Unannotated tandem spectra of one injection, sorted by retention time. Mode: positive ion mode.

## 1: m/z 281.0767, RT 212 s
| m/z | rel. int. |
|---|---|
| 59.0497 | 82 |
| 61.0908 | 33 |
| 69.0703 | 64 |
| 77.1033 | 44 |
| 105.0701 | 47 |
| 110.0716 | 72 |
| 120.0808 | 78 |
| 121.0286 | 71 |
| 123.0797 | 73 |
| 144.1037 | 44 |
| 177.9134 | 46 |
| 196.8094 | 42 |
| 208.1316 | 62 |
| 258.1610 | 45 |
| 281.0760 | 999 |

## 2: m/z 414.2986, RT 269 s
| m/z | rel. int. |
|---|---|
| 76.0396 | 95 |
| 90.9766 | 74 |
| 91.8897 | 83 |
| 95.0856 | 99 |
| 101.0600 | 100 |
| 107.0858 | 105 |
| 111.0442 | 77 |
| 119.0858 | 172 |
| 121.1013 | 70 |
| 128.0941 | 73 |
| 129.0548 | 95 |
| 147.1171 | 153 |
| 158.0815 | 75 |
| 159.1170 | 139 |
| 173.1328 | 119 |
| 180.9579 | 70 |
| 215.1792 | 85 |
| 218.8743 | 74 |
| 239.1800 | 88 |
| 326.7861 | 64 |
| 402.1355 | 69 |
| 414.2983 | 999 |

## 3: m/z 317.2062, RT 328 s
| m/z | rel. int. |
|---|---|
| 53.9851 | 36 |
| 68.9379 | 51 |
| 71.0857 | 50 |
| 90.9767 | 115 |
| 91.8884 | 54 |
| 95.0854 | 67 |
| 97.0650 | 57 |
| 101.0598 | 47 |
| 109.0649 | 54 |
| 117.9366 | 42 |
| 121.1020 | 49 |
| 171.1719 | 48 |
| 180.8067 | 41 |
| 187.1777 | 48 |
| 189.0918 | 44 |
| 260.3075 | 51 |
| 301.9398 | 53 |
| 317.2065 | 999 |

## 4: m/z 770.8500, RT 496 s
| m/z | rel. int. |
|---|---|
| 78.9311 | 42 |
| 90.9766 | 408 |
| 91.8883 | 177 |
| 117.0435 | 42 |
| 145.8693 | 44 |
| 158.9641 | 426 |
| 208.2384 | 41 |
| 226.9515 | 999 |
| 362.9264 | 140 |
| 538.6550 | 50 |
| 539.5693 | 50 |
| 619.3967 | 48 |

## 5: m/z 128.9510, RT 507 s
| m/z | rel. int. |
|---|---|
| 60.0561 | 40 |
| 77.9989 | 129 |
| 84.0445 | 43 |
| 86.0065 | 68 |
| 87.0041 | 999 |
| 88.9526 | 82 |
| 96.0094 | 91 |
| 111.9685 | 43 |
| 113.9639 | 679 |

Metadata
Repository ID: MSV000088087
